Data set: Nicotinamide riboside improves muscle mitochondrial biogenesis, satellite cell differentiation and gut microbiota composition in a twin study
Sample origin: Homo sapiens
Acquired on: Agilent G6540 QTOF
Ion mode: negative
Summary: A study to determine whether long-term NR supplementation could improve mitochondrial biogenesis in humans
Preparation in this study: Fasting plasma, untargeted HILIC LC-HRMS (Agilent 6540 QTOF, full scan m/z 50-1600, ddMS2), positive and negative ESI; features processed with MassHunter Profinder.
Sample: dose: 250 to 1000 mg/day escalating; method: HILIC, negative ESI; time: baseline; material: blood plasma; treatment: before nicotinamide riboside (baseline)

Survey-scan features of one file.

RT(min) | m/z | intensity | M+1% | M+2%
0.14 | 555.000 | 1.5e3 | - | -
0.14 | 130.993 | 1.2e3 | - | -
0.15 | 368.995 | 1.3e3 | - | -
0.16 | 374.991 | 1.3e3 | - | -
0.18 | 374.993 | 1.5e3 | - | -
0.21 | 318.985 | 1.4e3 | - | -
0.22 | 458.988 | 1.3e3 | - | -
0.24 | 391.000 | 1.5e3 | - | -
0.24 | 259.000 | 1.3e3 | - | -
0.31 | 460.998 | 1.2e3 | - | -
0.32 | 360.992 | 1.2e3 | - | -
0.33 | 338.991 | 1.4e3 | - | -
0.36 | 332.998 | 1.4e3 | - | -
0.39 | 318.987 | 1.7e3 | - | -
0.41 | 1597.331 | 1.0e4 | 49 | 18
0.42 | 1085.230 | 5.7e4 | 36 | 7
0.42 | 1149.242 | 4.5e4 | 40 | -
0.42 | 1213.254 | 3.9e4 | 39 | -
0.42 | 1277.267 | 3.2e4 | 43 | 9
0.42 | 1341.279 | 2.6e4 | 39 | 9
0.42 | 1405.292 | 2.0e4 | 45 | 12
0.42 | 1469.304 | 1.6e4 | 54 | 13
0.42 | 1533.319 | 1.2e4 | 55 | -
0.42 | 1191.256 | 4.4e3 | 38 | -
0.42 | 1319.277 | 3.7e3 | - | -
0.42 | 1255.269 | 3.4e3 | - | -
0.42 | 1147.224 | 2.9e3 | - | -
0.43 | 701.155 | 1.7e5 | 21 | -
0.43 | 765.168 | 1.6e5 | 26 | 4
0.43 | 829.180 | 1.4e5 | 26 | 5
0.43 | 637.143 | 1.3e5 | 20 | -
0.43 | 893.193 | 1.1e5 | 29 | 6
0.43 | 957.205 | 8.4e4 | 29 | 5
0.43 | 1021.218 | 6.8e4 | 35 | 6
0.43 | 573.130 | 6.0e4 | 19 | -
0.43 | 743.167 | 1.4e4 | - | -
0.43 | 807.179 | 1.3e4 | - | -
0.43 | 871.192 | 1.0e4 | - | -
0.43 | 509.116 | 9.5e3 | - | -
0.43 | 935.205 | 8.9e3 | - | -
0.43 | 999.218 | 7.8e3 | 26 | -
0.43 | 793.197 | 7.5e3 | - | -
0.43 | 729.185 | 7.0e3 | - | -
0.43 | 857.208 | 5.9e3 | - | -
0.43 | 1063.231 | 5.6e3 | - | -
0.43 | 827.163 | 5.4e3 | - | -
0.43 | 955.189 | 5.2e3 | - | -
0.43 | 891.176 | 5.2e3 | - | -
0.43 | 763.151 | 4.6e3 | - | -
0.43 | 921.222 | 4.5e3 | - | -
0.43 | 1127.244 | 4.3e3 | - | -
0.43 | 1019.202 | 4.0e3 | - | -
0.43 | 1083.212 | 3.7e3 | - | -
0.43 | 635.126 | 2.4e3 | - | -
0.43 | 1211.239 | 2.0e3 | - | -
0.43 | 561.005 | 1.3e3 | - | -
0.44 | 679.153 | 1.5e4 | - | -
0.44 | 615.141 | 1.2e4 | - | -
0.44 | 551.127 | 8.1e3 | - | -
0.44 | 452.998 | 1.7e3 | - | -
0.44 | 615.008 | 1.6e3 | - | -
0.44 | 661.004 | 1.4e3 | - | -
0.44 | 481.000 | 1.3e3 | - | -
0.44 | 703.003 | 1.3e3 | - | -
0.44 | 651.002 | 1.3e3 | - | -
0.44 | 520.989 | 1.3e3 | - | -
0.44 | 705.002 | 1.3e3 | - | -
0.45 | 595.495 | 1.2e5 | 37 | -
0.45 | 583.257 | 3.8e4 | 39 | -
0.45 | 575.468 | 3.2e4 | - | -
0.45 | 557.457 | 2.9e4 | - | -
0.45 | 573.453 | 2.5e4 | - | -
0.45 | 577.483 | 2.1e4 | - | -
0.45 | 259.000 | 2.3e3 | - | -
0.45 | 417.000 | 1.9e3 | - | -
0.45 | 423.002 | 1.6e3 | - | -
0.45 | 426.989 | 1.5e3 | - | -
0.45 | 399.002 | 1.5e3 | - | -
0.45 | 529.000 | 1.4e3 | - | -
0.45 | 534.998 | 1.3e3 | - | -
0.45 | 474.997 | 1.3e3 | - | -
0.45 | 685.003 | 1.3e3 | - | -
0.45 | 476.997 | 1.3e3 | - | -
0.45 | 290.999 | 1.3e3 | - | -
0.45 | 575.000 | 1.3e3 | - | -
0.45 | 659.005 | 1.2e3 | - | -
0.46 | 593.479 | 5.9e4 | 42 | -
0.46 | 591.463 | 1.5e4 | 49 | -
0.46 | 589.445 | 4.0e3 | - | -
0.46 | 391.001 | 2.3e3 | - | -
0.46 | 226.995 | 2.2e3 | - | -
0.46 | 384.993 | 2.0e3 | - | -
0.46 | 450.996 | 1.8e3 | - | -
0.46 | 334.994 | 1.8e3 | - | -
0.46 | 400.995 | 1.7e3 | - | -
0.46 | 597.007 | 1.7e3 | - | -
0.46 | 531.003 | 1.7e3 | - | -
0.46 | 322.997 | 1.7e3 | - | -
0.46 | 500.997 | 1.7e3 | - | -
0.46 | 456.996 | 1.6e3 | - | -
0.46 | 516.999 | 1.6e3 | - | -
0.46 | 302.992 | 1.6e3 | - | -
0.46 | 551.000 | 1.5e3 | - | -
0.46 | 300.996 | 1.5e3 | - | -
0.46 | 446.997 | 1.5e3 | - | -
0.46 | 118.993 | 1.5e3 | - | -
0.46 | 665.002 | 1.4e3 | - | -
0.46 | 613.005 | 1.4e3 | - | -
0.46 | 526.997 | 1.4e3 | - | -
0.46 | 627.002 | 1.4e3 | - | -
0.46 | 717.005 | 1.4e3 | - | -
0.46 | 506.997 | 1.3e3 | - | -
0.46 | 488.995 | 1.3e3 | - | -
0.46 | 336.992 | 1.3e3 | - | -
0.46 | 701.009 | 1.3e3 | - | -
0.46 | 697.001 | 1.3e3 | - | -
0.46 | 675.005 | 1.3e3 | - | -
0.46 | 743.006 | 1.3e3 | - | -
0.46 | 657.002 | 1.3e3 | - | -
0.46 | 479.001 | 1.2e3 | - | -
0.46 | 242.989 | 1.2e3 | - | -
0.46 | 667.000 | 1.2e3 | - | -
0.47 | 276.993 | 3.7e3 | - | -
0.47 | 308.998 | 2.9e3 | - | -
0.47 | 244.989 | 2.4e3 | - | -
0.47 | 467.000 | 2.2e3 | - | -
0.47 | 268.988 | 2.1e3 | - | -
0.47 | 515.001 | 2.1e3 | - | -
0.47 | 540.997 | 1.9e3 | - | -
0.47 | 374.996 | 1.8e3 | - | -
0.47 | 509.000 | 1.8e3 | - | -
0.47 | 394.989 | 1.8e3 | - | -
0.47 | 130.993 | 1.8e3 | - | -
0.47 | 496.998 | 1.7e3 | - | -
0.47 | 566.999 | 1.7e3 | - | -
0.47 | 523.003 | 1.7e3 | - | -
0.47 | 631.001 | 1.7e3 | - | -
0.47 | 430.999 | 1.6e3 | - | -
0.47 | 367.000 | 1.6e3 | - | -
0.47 | 352.993 | 1.6e3 | - | -
0.47 | 511.001 | 1.6e3 | - | -
0.47 | 402.997 | 1.6e3 | - | -
0.47 | 558.999 | 1.5e3 | - | -
0.47 | 455.001 | 1.5e3 | - | -
0.47 | 603.000 | 1.5e3 | - | -
0.47 | 555.002 | 1.5e3 | - | -
0.47 | 494.998 | 1.5e3 | - | -
0.47 | 532.999 | 1.5e3 | - | -
0.47 | 572.999 | 1.5e3 | - | -
0.47 | 296.998 | 1.5e3 | - | -
0.47 | 512.997 | 1.4e3 | - | -
0.47 | 412.994 | 1.4e3 | - | -
0.47 | 304.994 | 1.4e3 | - | -
0.47 | 420.999 | 1.4e3 | - | -
0.47 | 581.001 | 1.4e3 | - | -
0.47 | 284.997 | 1.4e3 | - | -
0.47 | 645.002 | 1.4e3 | - | -
0.47 | 576.999 | 1.4e3 | - | -
0.47 | 332.999 | 1.4e3 | - | -
0.47 | 230.991 | 1.4e3 | - | -
0.47 | 373.003 | 1.4e3 | - | -
0.47 | 715.005 | 1.4e3 | - | -
0.47 | 587.004 | 1.3e3 | - | -
0.47 | 468.997 | 1.3e3 | - | -
0.47 | 695.002 | 1.3e3 | - | -
0.47 | 557.000 | 1.3e3 | - | -
0.47 | 288.996 | 1.3e3 | - | -
0.47 | 721.004 | 1.3e3 | - | -
0.47 | 741.004 | 1.2e3 | - | -
0.48 | 341.002 | 2.3e3 | - | -
0.48 | 472.999 | 1.8e3 | - | -
0.48 | 494.992 | 1.8e3 | - | -
0.48 | 406.994 | 1.8e3 | - | -
0.48 | 653.004 | 1.8e3 | - | -
0.48 | 545.000 | 1.7e3 | - | -
0.48 | 505.003 | 1.7e3 | - | -
0.48 | 537.002 | 1.7e3 | - | -
0.48 | 637.004 | 1.6e3 | - | -
0.48 | 601.000 | 1.6e3 | - | -
0.48 | 463.000 | 1.6e3 | - | -
0.48 | 599.000 | 1.6e3 | - | -
0.48 | 434.997 | 1.6e3 | - | -
0.48 | 565.002 | 1.5e3 | - | -
0.48 | 570.999 | 1.5e3 | - | -
0.48 | 731.002 | 1.4e3 | - | -
0.48 | 482.999 | 1.4e3 | - | -
0.48 | 414.999 | 1.4e3 | - | -
0.48 | 528.994 | 1.3e3 | - | -
0.48 | 460.997 | 1.3e3 | - | -
0.48 | 607.004 | 1.3e3 | - | -
0.48 | 671.002 | 1.3e3 | - | -
0.48 | 663.003 | 1.3e3 | - | -
0.48 | 424.990 | 1.3e3 | - | -
0.48 | 763.003 | 1.3e3 | - | -
0.48 | 524.998 | 1.3e3 | - | -
0.48 | 759.007 | 1.2e3 | - | -
0.48 | 342.989 | 1.2e3 | - | -
0.48 | 783.004 | 1.2e3 | - | -
0.48 | 735.003 | 1.2e3 | - | -
0.49 | 294.986 | 2.7e3 | - | -
0.49 | 344.986 | 1.7e3 | - | -
0.49 | 442.996 | 1.6e3 | - | -
0.49 | 380.995 | 1.5e3 | - | -
0.49 | 292.989 | 1.5e3 | - | -
0.49 | 444.995 | 1.5e3 | - | -
0.49 | 549.003 | 1.4e3 | - | -
0.49 | 398.997 | 1.4e3 | - | -
0.49 | 436.996 | 1.4e3 | - | -
0.49 | 609.002 | 1.3e3 | - | -
0.49 | 619.008 | 1.3e3 | - | -
0.49 | 513.005 | 1.3e3 | - | -
0.49 | 693.006 | 1.2e3 | - | -
0.50 | 465.304 | 3.2e3 | - | -
0.50 | 386.991 | 1.6e3 | - | -
0.50 | 470.995 | 1.5e3 | - | -
0.50 | 590.999 | 1.3e3 | - | -
0.50 | 679.002 | 1.3e3 | - | -
0.50 | 711.002 | 1.2e3 | - | -
0.51 | 213.023 | 8.1e3 | - | -
0.52 | 438.997 | 1.5e3 | - | -
0.52 | 616.998 | 1.4e3 | - | -
0.53 | 397.002 | 2.7e3 | - | -
0.53 | 508.992 | 1.3e3 | - | -
0.54 | 187.007 | 8.3e4 | 8 | -
0.54 | 419.059 | 4.4e3 | - | -
0.54 | 107.050 | 2.5e3 | - | -
0.54 | 396.994 | 1.7e3 | - | -
0.57 | 423.185 | 1.1e4 | - | -
0.57 | 57.975 | 2.2e3 | - | -
0.58 | 367.159 | 1.3e4 | 19 | -
0.58 | 229.862 | 2.8e3 | - | -
0.58 | 287.836 | 1.8e3 | - | -
0.59 | 370.178 | 2.0e3 | - | -
0.60 | 397.205 | 3.7e3 | - | -
0.61 | 399.221 | 9.6e3 | - | -
0.62 | 178.880 | 4.6e3 | - | -
0.63 | 180.879 | 3.0e3 | - | -
0.64 | 480.997 | 1.5e3 | - | -
0.64 | 426.991 | 1.3e3 | - | -
0.65 | 838.594 | 3.4e3 | - | -
0.65 | 836.581 | 2.7e3 | - | -
0.65 | 259.001 | 2.2e3 | - | -
0.65 | 324.992 | 1.8e3 | - | -
0.65 | 515.000 | 1.4e3 | - | -
0.65 | 262.994 | 1.3e3 | - | -
0.65 | 322.997 | 1.3e3 | - | -
0.65 | 693.004 | 1.2e3 | - | -
0.65 | 304.992 | 1.2e3 | - | -
0.65 | 338.999 | 1.2e3 | - | -
0.65 | 284.999 | 1.2e3 | - | -
0.66 | 850.558 | 1.8e4 | 55 | -
0.66 | 852.573 | 1.1e4 | 40 | -
0.66 | 854.589 | 9.5e3 | 54 | 21
0.66 | 341.002 | 2.3e3 | - | -
0.66 | 306.998 | 2.2e3 | - | -
0.66 | 374.992 | 1.9e3 | - | -
0.66 | 368.991 | 1.7e3 | - | -
0.66 | 416.996 | 1.6e3 | - | -
0.66 | 523.000 | 1.6e3 | - | -
0.66 | 458.993 | 1.6e3 | - | -
0.66 | 812.577 | 1.5e3 | - | -
0.66 | 484.995 | 1.4e3 | - | -
0.66 | 400.997 | 1.3e3 | - | -
0.66 | 454.998 | 1.3e3 | - | -
0.66 | 370.994 | 1.2e3 | - | -
0.66 | 577.002 | 1.2e3 | - | -
0.67 | 826.559 | 2.3e4 | 47 | -
0.67 | 824.544 | 5.4e3 | 49 | -
0.67 | 370.998 | 1.6e3 | - | -
0.67 | 354.995 | 1.3e3 | - | -
0.67 | 544.998 | 1.3e3 | - | -
0.67 | 478.999 | 1.2e3 | - | -
0.67 | 543.000 | 1.2e3 | - | -
0.68 | 828.573 | 1.5e4 | 48 | -
0.68 | 830.589 | 1.2e4 | 45 | 19
0.68 | 358.996 | 2.5e3 | - | -
0.68 | 373.002 | 1.5e3 | - | -
0.68 | 518.999 | 1.4e3 | - | -
0.68 | 386.991 | 1.4e3 | - | -
0.68 | 1588.144 | 1.3e3 | - | -
0.68 | 468.995 | 1.3e3 | - | -
0.68 | 629.009 | 1.3e3 | - | -
0.69 | 802.559 | 4.5e4 | 46 | -
0.69 | 268.988 | 1.7e3 | - | -
0.69 | 423.005 | 1.6e3 | - | -
0.69 | 500.995 | 1.5e3 | - | -
0.69 | 382.998 | 1.3e3 | - | -
0.69 | 366.997 | 1.3e3 | - | -
0.72 | 762.509 | 1.9e3 | - | -
0.75 | 178.881 | 3.1e3 | - | -
0.77 | 103.040 | 7.9e3 | - | -
0.79 | 117.055 | 2.2e3 | - | -
0.80 | 306.996 | 1.2e3 | - | -
0.85 | 268.988 | 1.3e3 | - | -
0.91 | 472.994 | 1.4e3 | - | -
0.92 | 129.056 | 1.6e4 | 8 | -
0.94 | 831.620 | 1.8e3 | - | -
0.95 | 747.565 | 4.0e3 | 40 | -
0.95 | 815.551 | 1.3e3 | - | -
0.96 | 745.549 | 2.3e3 | 59 | -
0.98 | 764.555 | 5.8e3 | 42 | -
0.98 | 762.539 | 3.4e3 | 51 | -
0.98 | 61.989 | 1.7e3 | - | -
0.99 | 736.524 | 1.7e3 | - | -
1.02 | 192.991 | 1.5e3 | - | -
1.03 | 129.056 | 3.2e3 | - | -
1.03 | 326.992 | 2.5e3 | - | -
1.03 | 719.531 | 2.3e3 | 47 | -
1.03 | 118.993 | 2.1e3 | - | -
1.03 | 555.000 | 1.7e3 | - | -
1.03 | 373.000 | 1.6e3 | - | -
1.03 | 386.995 | 1.6e3 | - | -
1.03 | 384.993 | 1.6e3 | - | -
1.03 | 354.995 | 1.5e3 | - | -
1.03 | 368.993 | 1.5e3 | - | -
1.03 | 334.993 | 1.5e3 | - | -
1.03 | 283.000 | 1.5e3 | - | -
1.03 | 366.998 | 1.5e3 | - | -
1.03 | 414.999 | 1.4e3 | - | -
1.03 | 418.996 | 1.4e3 | - | -
1.03 | 266.990 | 1.4e3 | - | -
1.03 | 517.000 | 1.4e3 | - | -
1.03 | 561.000 | 1.4e3 | - | -
1.03 | 394.991 | 1.4e3 | - | -
1.03 | 432.995 | 1.4e3 | - | -
1.03 | 615.006 | 1.4e3 | - | -
1.03 | 562.998 | 1.3e3 | - | -
1.03 | 603.002 | 1.3e3 | - | -
1.03 | 613.005 | 1.3e3 | - | -
1.03 | 500.997 | 1.3e3 | - | -
1.03 | 176.997 | 1.2e3 | - | -
1.03 | 538.998 | 1.2e3 | - | -
1.03 | 404.992 | 1.2e3 | - | -
1.03 | 622.996 | 1.2e3 | - | -
1.04 | 112.986 | 5.6e4 | 3 | -
1.04 | 103.040 | 2.0e4 | 6 | -
1.04 | 178.051 | 1.8e4 | - | -
1.04 | 68.996 | 1.3e4 | - | -
1.04 | 239.085 | 5.1e3 | - | -
1.04 | 144.992 | 3.4e3 | - | -
1.04 | 238.078 | 3.0e3 | - | -
1.04 | 162.983 | 2.7e3 | - | -
1.04 | 259.001 | 2.1e3 | - | -
1.04 | 226.994 | 2.0e3 | - | -
1.04 | 130.993 | 2.0e3 | - | -
1.04 | 416.999 | 1.7e3 | - | -
1.04 | 533.000 | 1.6e3 | - | -
1.04 | 499.001 | 1.5e3 | - | -
1.04 | 476.993 | 1.5e3 | - | -
1.04 | 434.991 | 1.5e3 | - | -
1.04 | 573.002 | 1.5e3 | - | -
1.04 | 482.997 | 1.5e3 | - | -
1.04 | 505.002 | 1.4e3 | - | -
1.04 | 312.993 | 1.4e3 | - | -
1.04 | 428.998 | 1.4e3 | - | -
1.04 | 307.000 | 1.4e3 | - | -
1.04 | 522.998 | 1.4e3 | - | -
1.04 | 470.998 | 1.4e3 | - | -
1.04 | 449.002 | 1.4e3 | - | -
1.04 | 386.988 | 1.3e3 | - | -
1.04 | 659.005 | 1.3e3 | - | -
1.04 | 564.998 | 1.3e3 | - | -
1.04 | 579.001 | 1.3e3 | - | -
1.04 | 570.997 | 1.3e3 | - | -
1.04 | 548.997 | 1.3e3 | - | -
1.04 | 510.998 | 1.3e3 | - | -
1.04 | 442.995 | 1.3e3 | - | -
1.04 | 645.005 | 1.3e3 | - | -
1.04 | 496.999 | 1.3e3 | - | -
1.04 | 608.997 | 1.3e3 | - | -
1.04 | 302.992 | 1.3e3 | - | -
1.04 | 431.001 | 1.2e3 | - | -
1.04 | 502.999 | 1.2e3 | - | -
1.04 | 344.990 | 1.2e3 | - | -
1.04 | 552.998 | 1.2e3 | - | -
1.05 | 448.307 | 9.9e3 | 28 | -
1.05 | 268.988 | 1.7e3 | - | -
1.05 | 294.987 | 1.6e3 | - | -
1.05 | 490.995 | 1.6e3 | - | -
1.05 | 530.999 | 1.5e3 | - | -
1.05 | 402.995 | 1.5e3 | - | -
1.05 | 356.995 | 1.5e3 | - | -
1.05 | 534.996 | 1.5e3 | - | -
1.05 | 420.999 | 1.5e3 | - | -
1.05 | 487.001 | 1.4e3 | - | -
1.05 | 458.993 | 1.4e3 | - | -
1.05 | 473.000 | 1.3e3 | - | -
1.05 | 484.997 | 1.3e3 | - | -
1.05 | 352.990 | 1.3e3 | - | -
1.05 | 450.997 | 1.2e3 | - | -
1.05 | 336.993 | 1.2e3 | - | -
1.05 | 455.000 | 1.2e3 | - | -
1.06 | 350.993 | 1.6e3 | - | -
1.06 | 378.995 | 1.2e3 | - | -
1.07 | 322.995 | 1.3e3 | - | -
1.08 | 452.994 | 1.7e3 | - | -
1.09 | 338.990 | 1.2e3 | - | -
1.10 | 115.040 | 4.7e3 | - | -
1.14 | 588.331 | 1.2e3 | - | -
1.15 | 568.360 | 3.6e3 | - | -
